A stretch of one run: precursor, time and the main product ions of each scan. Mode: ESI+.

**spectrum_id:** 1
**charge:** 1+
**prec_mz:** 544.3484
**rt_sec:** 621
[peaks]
60.0825 0.14
67.0560 0.02
71.0747 0.05
86.0983 0.40
91.0561 0.02
98.9860 0.02
104.1090 0.61
125.0019 0.21
184.0762 0.74
526.3364 0.02
544.3478 1.00

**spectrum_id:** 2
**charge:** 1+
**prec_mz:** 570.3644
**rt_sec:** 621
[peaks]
60.0825 0.09
71.0748 0.03
86.0983 0.36
104.1089 0.05
125.0019 0.24
184.0762 1.00
570.3639 0.64

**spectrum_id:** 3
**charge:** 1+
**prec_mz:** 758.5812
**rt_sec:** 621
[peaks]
60.0825 0.08
71.0748 0.04
86.0984 0.35
98.9862 0.03
104.1089 0.02
125.0019 0.22
184.0762 1.00
758.5804 0.60

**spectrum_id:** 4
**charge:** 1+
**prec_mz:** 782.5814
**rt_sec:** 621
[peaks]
60.0825 0.09
71.0748 0.04
86.0983 0.42
98.9861 0.04
104.1090 0.03
125.0019 0.27
184.0762 1.00
782.5805 0.63

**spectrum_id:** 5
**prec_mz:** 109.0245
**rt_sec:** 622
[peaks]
67.0559 0.04
70.9436 0.03
74.9994 0.05
77.0028 0.08
78.0008 0.02
84.0048 0.03
86.0083 1.00
87.0060 0.30
95.0136 0.13
96.0112 0.05
98.0153 0.11
109.0244 0.05

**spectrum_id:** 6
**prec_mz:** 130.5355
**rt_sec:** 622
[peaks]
56.0510 0.06
71.9311 0.05
78.9989 0.11
84.0463 0.51
84.0827 0.66
85.0087 0.29
85.0860 0.05
88.0062 0.05
93.0387 0.05
94.0141 0.06
97.0096 1.00
108.0248 0.22
120.0258 0.42
125.9631 0.06

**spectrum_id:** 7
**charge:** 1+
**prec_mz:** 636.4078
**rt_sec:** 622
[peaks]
60.0825 0.08
71.0747 0.03
86.0983 0.34
104.1091 0.07
125.0019 0.19
184.0762 1.00
593.4006 0.08
636.4073 0.61

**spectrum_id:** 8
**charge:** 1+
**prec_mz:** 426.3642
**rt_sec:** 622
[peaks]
57.0352 0.02
60.0825 0.11
69.0717 0.02
85.0303 1.00
144.1042 0.03
426.3640 0.94

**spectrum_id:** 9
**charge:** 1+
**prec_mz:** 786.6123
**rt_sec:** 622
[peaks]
60.0825 0.09
71.0748 0.04
86.0984 0.38
98.9861 0.03
104.1090 0.03
125.0019 0.26
184.0762 1.00
185.0800 0.03
786.6100 0.63

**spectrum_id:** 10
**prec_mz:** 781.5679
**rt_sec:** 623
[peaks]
60.0825 0.08
67.0560 0.04
71.0748 0.07
81.0718 0.04
86.0984 0.50
87.1017 0.05
95.0874 0.03
98.9863 0.04
104.1091 0.04
125.0019 0.24
146.9840 0.15
184.0762 0.89
185.0797 0.09
781.5656 1.00

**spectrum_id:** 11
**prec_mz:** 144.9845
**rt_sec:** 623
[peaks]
62.9308 0.27
71.0509 0.06
81.0352 0.02
99.0461 0.26
103.9575 0.05
121.9682 1.00
127.0410 0.07
144.9844 0.16

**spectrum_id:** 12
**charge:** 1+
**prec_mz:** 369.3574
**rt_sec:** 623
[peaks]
67.0561 0.08
69.0717 0.08
81.0717 0.17
83.0874 0.08
93.0718 0.07
95.0875 0.18
105.0718 0.09
107.0876 0.08
109.1032 0.17
119.0877 0.07
135.1190 0.13
147.1191 0.21
161.1349 0.14
369.3571 1.00

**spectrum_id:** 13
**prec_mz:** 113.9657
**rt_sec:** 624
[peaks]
58.0669 0.06
68.0513 0.37
69.0717 0.08
72.0463 0.07
72.9390 1.00
83.0872 0.06
86.0620 0.12
86.0732 0.36
90.9497 0.47
91.0029 0.25
100.0080 0.15
104.0839 0.08
108.9605 0.08
113.9657 0.23

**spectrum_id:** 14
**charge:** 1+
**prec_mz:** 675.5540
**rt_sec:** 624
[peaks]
60.0825 0.08
71.0748 0.03
86.0983 0.37
98.9861 0.03
104.1090 0.03
125.0019 0.25
184.0762 1.00
675.5534 0.51

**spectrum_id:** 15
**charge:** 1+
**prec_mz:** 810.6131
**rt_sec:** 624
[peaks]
60.0825 0.08
71.0748 0.04
86.0983 0.39
98.9862 0.04
104.1091 0.03
125.0019 0.23
184.0762 1.00
810.6124 0.60

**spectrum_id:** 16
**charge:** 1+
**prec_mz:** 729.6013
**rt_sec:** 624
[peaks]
60.0825 0.09
71.0748 0.03
86.0984 0.38
98.9861 0.03
104.1091 0.04
125.0019 0.23
184.0762 1.00
729.6018 0.50

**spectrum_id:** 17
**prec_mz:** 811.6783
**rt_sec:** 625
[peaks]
60.0825 0.09
71.0748 0.04
86.0984 0.42
87.1016 0.04
98.9862 0.04
104.1090 0.03
125.0020 0.27
184.0763 1.00
185.0797 0.09

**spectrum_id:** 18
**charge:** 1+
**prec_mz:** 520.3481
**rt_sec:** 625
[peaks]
55.0559 0.02
60.0825 0.14
67.0560 0.03
71.0747 0.04
81.0719 0.02
86.0984 0.41
95.0875 0.02
98.9862 0.02
104.1091 0.69
125.0020 0.21
184.0762 0.76
502.3356 0.02
520.3477 1.00

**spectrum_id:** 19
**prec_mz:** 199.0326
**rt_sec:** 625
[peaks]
55.9361 0.09
74.0983 0.18
78.9988 0.09
97.0096 0.21
100.0779 0.05
106.9940 0.41
125.0046 1.00
128.9529 0.14
130.0101 0.06
146.9636 0.13
148.0208 0.12
158.0053 0.44
158.9638 0.07
176.0161 0.38

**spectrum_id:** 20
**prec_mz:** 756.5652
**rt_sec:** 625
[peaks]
60.0825 0.08
71.0748 0.04
86.0984 0.41
98.9862 0.03
104.1091 0.04
125.0019 0.24
184.0762 1.00
756.5643 0.61

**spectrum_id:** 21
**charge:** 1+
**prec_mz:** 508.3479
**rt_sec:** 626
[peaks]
60.0825 0.15
69.0718 0.02
71.0748 0.04
86.0984 0.45
98.9860 0.02
104.1090 0.76
125.0019 0.22
184.0762 0.80
325.2790 0.02
490.3373 0.03
508.3475 1.00

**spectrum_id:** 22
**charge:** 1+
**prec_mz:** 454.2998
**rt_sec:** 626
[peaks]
57.0352 0.07
57.0716 0.24
67.0560 0.03
69.0717 0.05
71.0874 0.16
81.0718 0.06
83.0874 0.05
85.1032 0.09
95.0875 0.10
109.1029 0.04
257.2520 0.03
282.2831 0.03
313.2782 1.00
454.2995 0.24

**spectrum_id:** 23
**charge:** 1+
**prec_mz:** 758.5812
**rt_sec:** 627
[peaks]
60.0825 0.08
71.0747 0.04
86.0984 0.36
98.9860 0.03
104.1089 0.03
125.0019 0.24
184.0762 1.00
758.5801 0.58

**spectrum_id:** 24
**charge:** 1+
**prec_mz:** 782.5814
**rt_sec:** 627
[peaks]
60.0825 0.08
71.0748 0.04
86.0984 0.38
98.9862 0.03
104.1090 0.03
125.0019 0.23
184.0762 1.00
782.5804 0.59

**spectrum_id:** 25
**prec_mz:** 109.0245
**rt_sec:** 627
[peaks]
67.0559 0.03
71.9421 0.02
74.9993 0.04
77.0029 0.08
78.0004 0.04
84.0048 0.02
86.0083 1.00
87.0059 0.46
88.9546 0.02
95.0136 0.14
96.0111 0.06
98.0154 0.13
109.0244 0.06

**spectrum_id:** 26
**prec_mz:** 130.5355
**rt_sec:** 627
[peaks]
56.0513 0.06
67.9366 0.07
70.0669 0.05
78.9990 0.11
84.0463 0.54
84.0827 0.62
85.0088 0.26
88.0061 0.07
93.0387 0.06
94.0142 0.05
97.0097 1.00
108.0250 0.26
120.0257 0.39
125.9629 0.05

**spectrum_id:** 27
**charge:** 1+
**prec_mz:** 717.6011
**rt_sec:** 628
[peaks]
60.0825 0.08
71.0748 0.03
86.0983 0.39
98.9863 0.03
104.1090 0.04
125.0019 0.25
184.0762 1.00
717.6057 0.45

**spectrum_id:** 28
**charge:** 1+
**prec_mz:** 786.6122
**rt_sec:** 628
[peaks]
60.0825 0.09
71.0748 0.04
86.0984 0.38
98.9862 0.03
104.1089 0.03
125.0020 0.25
184.0763 1.00
185.0798 0.03
786.6101 0.59

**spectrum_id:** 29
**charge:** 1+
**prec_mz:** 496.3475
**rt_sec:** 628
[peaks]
60.0825 0.09
71.0747 0.03
86.0984 0.35
98.9861 0.02
104.1090 0.07
125.0019 0.22
184.0762 1.00
478.3352 0.02
496.3471 0.66

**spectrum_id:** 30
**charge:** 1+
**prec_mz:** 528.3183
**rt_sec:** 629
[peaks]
62.0618 0.12
67.0561 0.09
79.0562 0.05
81.0718 0.07
91.0562 0.08
93.0719 0.06
95.0876 0.04
98.9861 0.04
105.0721 0.04
119.0876 0.03
131.0877 0.03
387.2957 0.09
510.3058 0.12
528.3164 1.00

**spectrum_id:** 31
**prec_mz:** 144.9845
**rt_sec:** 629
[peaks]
62.9308 0.29
71.0509 0.08
93.0387 0.02
99.0461 0.28
103.9576 0.04
121.9683 1.00
127.0409 0.07
144.9845 0.15

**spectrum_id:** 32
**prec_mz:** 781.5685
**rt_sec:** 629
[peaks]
60.0825 0.09
67.0560 0.04
71.0747 0.07
81.0717 0.04
86.0984 0.48
87.1016 0.06
95.0875 0.04
98.9861 0.03
104.1090 0.04
125.0020 0.23
146.9840 0.16
184.0762 0.91
185.0798 0.10
781.5656 1.00

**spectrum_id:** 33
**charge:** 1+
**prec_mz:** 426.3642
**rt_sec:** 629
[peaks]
57.0352 0.03
57.0717 0.03
60.0825 0.12
69.0717 0.02
85.0303 1.00
86.0983 0.05
95.0874 0.02
144.1039 0.03
184.0760 0.02
335.1709 0.02
426.3638 0.92

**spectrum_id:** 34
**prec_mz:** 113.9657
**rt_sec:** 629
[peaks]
58.0669 0.07
68.0514 0.36
69.0715 0.06
70.0666 0.06
72.0460 0.07
72.9390 1.00
83.0874 0.09
86.0620 0.05
86.0732 0.35
90.9496 0.41
91.0030 0.35
104.0839 0.05
108.9604 0.09
113.9659 0.22

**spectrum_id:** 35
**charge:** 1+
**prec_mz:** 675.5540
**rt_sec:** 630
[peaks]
60.0825 0.08
71.0748 0.04
86.0984 0.36
98.9861 0.03
104.1091 0.03
125.0019 0.23
184.0763 1.00
675.5535 0.50

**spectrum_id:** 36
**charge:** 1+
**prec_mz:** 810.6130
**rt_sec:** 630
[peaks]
60.0825 0.09
71.0748 0.04
86.0984 0.39
98.9861 0.03
104.1090 0.03
125.0020 0.24
184.0763 1.00
810.6121 0.58

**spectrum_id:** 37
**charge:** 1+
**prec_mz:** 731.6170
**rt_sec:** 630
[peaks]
60.0825 0.08
71.0747 0.04
86.0984 0.38
98.9863 0.03
104.1090 0.04
125.0020 0.24
184.0763 1.00
185.0796 0.03
731.6224 0.49

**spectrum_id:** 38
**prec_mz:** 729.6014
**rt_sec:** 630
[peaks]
60.0826 0.08
71.0748 0.03
86.0984 0.35
98.9861 0.02
104.1090 0.04
125.0019 0.22
184.0763 1.00
729.6019 0.52

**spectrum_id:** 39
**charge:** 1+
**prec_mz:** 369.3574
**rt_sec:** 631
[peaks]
67.0560 0.09
69.0717 0.08
81.0718 0.17
83.0875 0.08
93.0718 0.08
95.0875 0.19
105.0719 0.09
107.0876 0.09
109.1032 0.18
119.0876 0.09
135.1190 0.14
147.1190 0.19
161.1347 0.16
369.3569 1.00

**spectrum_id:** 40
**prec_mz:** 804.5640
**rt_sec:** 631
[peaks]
57.0716 0.05
67.0560 0.04
71.0748 0.05
71.0874 0.04
79.0562 0.03
81.0718 0.04
86.0984 0.31
91.0561 0.05
95.0876 0.04
125.0018 0.04
146.9841 0.28
184.0761 0.13
621.4965 0.04
804.5634 1.00

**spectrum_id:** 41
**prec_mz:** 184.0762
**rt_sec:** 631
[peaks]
56.9439 0.07
60.0826 0.11
72.9390 0.14
86.0984 0.48
113.9659 0.14
114.9584 0.09
114.9674 0.10
115.9660 0.08
116.9740 0.12
125.0019 0.34
131.9770 0.08
132.9689 0.08
160.9745 0.08
184.0763 1.00

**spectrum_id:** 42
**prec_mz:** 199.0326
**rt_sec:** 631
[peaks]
55.9361 0.08
74.0983 0.18
78.9989 0.09
97.0096 0.21
100.0777 0.05
106.9940 0.37
125.0046 1.00
128.9529 0.11
130.0103 0.06
146.9636 0.10
148.0209 0.13
158.0053 0.51
158.9638 0.06
176.0161 0.46

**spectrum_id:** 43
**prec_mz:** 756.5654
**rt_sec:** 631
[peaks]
60.0825 0.09
71.0748 0.04
86.0983 0.41
98.9861 0.03
104.1091 0.04
125.0019 0.25
184.0762 1.00
756.5641 0.67

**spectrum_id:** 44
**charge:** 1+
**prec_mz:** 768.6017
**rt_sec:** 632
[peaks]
57.0716 0.04
60.0825 0.09
67.0561 0.03
71.0748 0.04
71.0873 0.03
86.0983 0.44
91.0562 0.04
95.0874 0.03
98.9862 0.03
104.1089 0.05
125.0019 0.28
184.0762 1.00
627.5441 0.07
768.5950 0.65

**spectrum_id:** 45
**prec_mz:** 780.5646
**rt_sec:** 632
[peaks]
57.0715 0.03
60.0825 0.08
67.0560 0.03
71.0748 0.05
81.0718 0.03
86.0983 0.48
95.0876 0.02
98.9862 0.03
104.1090 0.03
125.0019 0.23
146.9839 0.12
184.0762 0.99
780.5639 1.00

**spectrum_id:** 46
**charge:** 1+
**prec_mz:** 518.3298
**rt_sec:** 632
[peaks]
57.0353 0.03
57.0716 0.16
67.0560 0.03
71.0748 0.03
71.0873 0.09
81.0718 0.04
83.0873 0.03
85.1031 0.05
86.0984 0.21
95.0875 0.06
146.9840 0.41
313.2780 0.21
459.2558 0.04
518.3296 1.00

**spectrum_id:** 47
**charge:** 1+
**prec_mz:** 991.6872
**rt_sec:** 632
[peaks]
60.0825 0.07
71.0747 0.03
86.0983 0.28
104.1090 0.04
125.0019 0.16
184.0762 1.00
991.6866 0.42

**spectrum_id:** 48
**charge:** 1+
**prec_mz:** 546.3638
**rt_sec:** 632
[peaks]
60.0825 0.09
71.0748 0.03
86.0983 0.38
98.9860 0.03
104.1090 0.04
125.0019 0.23
184.0762 1.00
546.3634 0.65

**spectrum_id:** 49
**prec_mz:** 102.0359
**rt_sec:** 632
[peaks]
56.0512 0.10
56.9665 0.17
57.0352 0.11
58.0668 0.06
60.0461 0.16
61.0301 0.02
61.0413 0.06
74.0619 0.14
79.0198 0.10
84.0463 0.10
85.0303 1.00
87.0698 0.19
88.0251 0.06

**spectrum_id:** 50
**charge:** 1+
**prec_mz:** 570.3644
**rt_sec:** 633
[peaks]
60.0825 0.17
67.0560 0.02
71.0748 0.07
86.0983 0.49
98.9861 0.03
104.1090 0.77
125.0019 0.25
184.0762 0.82
552.3495 0.02
570.3638 1.00

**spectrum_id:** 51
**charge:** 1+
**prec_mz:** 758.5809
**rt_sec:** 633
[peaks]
60.0825 0.09
71.0748 0.04
86.0984 0.35
98.9862 0.03
104.1090 0.02
125.0019 0.21
184.0762 1.00
758.5803 0.67

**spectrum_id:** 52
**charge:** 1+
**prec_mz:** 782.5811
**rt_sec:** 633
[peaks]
60.0825 0.08
71.0748 0.04
86.0984 0.39
98.9861 0.03
104.1090 0.03
125.0020 0.26
184.0763 1.00
782.5807 0.69

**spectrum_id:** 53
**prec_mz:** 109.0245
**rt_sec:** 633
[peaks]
67.0560 0.03
74.9995 0.04
77.0029 0.07
78.0006 0.02
86.0083 1.00
87.0060 0.30
95.0136 0.13
96.0113 0.05
98.0154 0.13
109.0244 0.05

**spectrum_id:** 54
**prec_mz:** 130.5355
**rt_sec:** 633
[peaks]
56.0511 0.06
67.9366 0.10
70.0670 0.05
78.9988 0.13
84.0463 0.66
84.0827 0.75
85.0088 0.26
86.0620 0.07
93.0385 0.07
94.0140 0.06
97.0097 1.00
108.0248 0.32
120.0257 0.39
125.9631 0.06

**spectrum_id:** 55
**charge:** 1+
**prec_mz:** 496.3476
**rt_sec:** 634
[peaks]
60.0825 0.08
71.0747 0.02
86.0984 0.32
98.9860 0.02
104.1088 0.03
125.0020 0.23
184.0762 1.00
496.3472 0.59

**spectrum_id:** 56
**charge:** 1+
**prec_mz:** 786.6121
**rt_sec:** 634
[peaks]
60.0825 0.08
71.0748 0.04
86.0984 0.39
98.9862 0.03
104.1091 0.03
125.0019 0.25
184.0762 1.00
185.0798 0.03
786.6101 0.62

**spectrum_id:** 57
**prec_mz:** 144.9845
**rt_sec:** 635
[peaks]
62.9308 0.25
71.0510 0.06
99.0460 0.24
103.9574 0.06
121.9683 1.00
127.0412 0.07
144.9844 0.19

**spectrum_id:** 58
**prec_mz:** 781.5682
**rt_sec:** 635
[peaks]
60.0825 0.11
67.0561 0.04
71.0749 0.07
81.0718 0.04
86.0984 0.54
87.1017 0.05
95.0877 0.03
98.9863 0.03
104.1090 0.06
125.0020 0.29
146.9840 0.13
184.0763 1.00
185.0799 0.11
781.5662 0.96

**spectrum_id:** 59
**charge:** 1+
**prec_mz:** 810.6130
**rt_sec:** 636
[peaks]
60.0825 0.09
71.0748 0.05
86.0984 0.43
98.9861 0.03
104.1089 0.03
125.0019 0.27
184.0762 1.00
810.6119 0.65

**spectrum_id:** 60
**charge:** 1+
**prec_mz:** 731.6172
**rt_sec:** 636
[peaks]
60.0825 0.08
71.0747 0.03
86.0984 0.34
98.9862 0.03
104.1090 0.04
125.0020 0.22
184.0763 1.00
185.0798 0.03
731.6228 0.47

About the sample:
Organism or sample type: Homo sapiens
Study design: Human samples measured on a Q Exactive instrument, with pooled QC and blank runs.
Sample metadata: method: Q Exactive
Study: data grenoble-08-06-2020-blabla
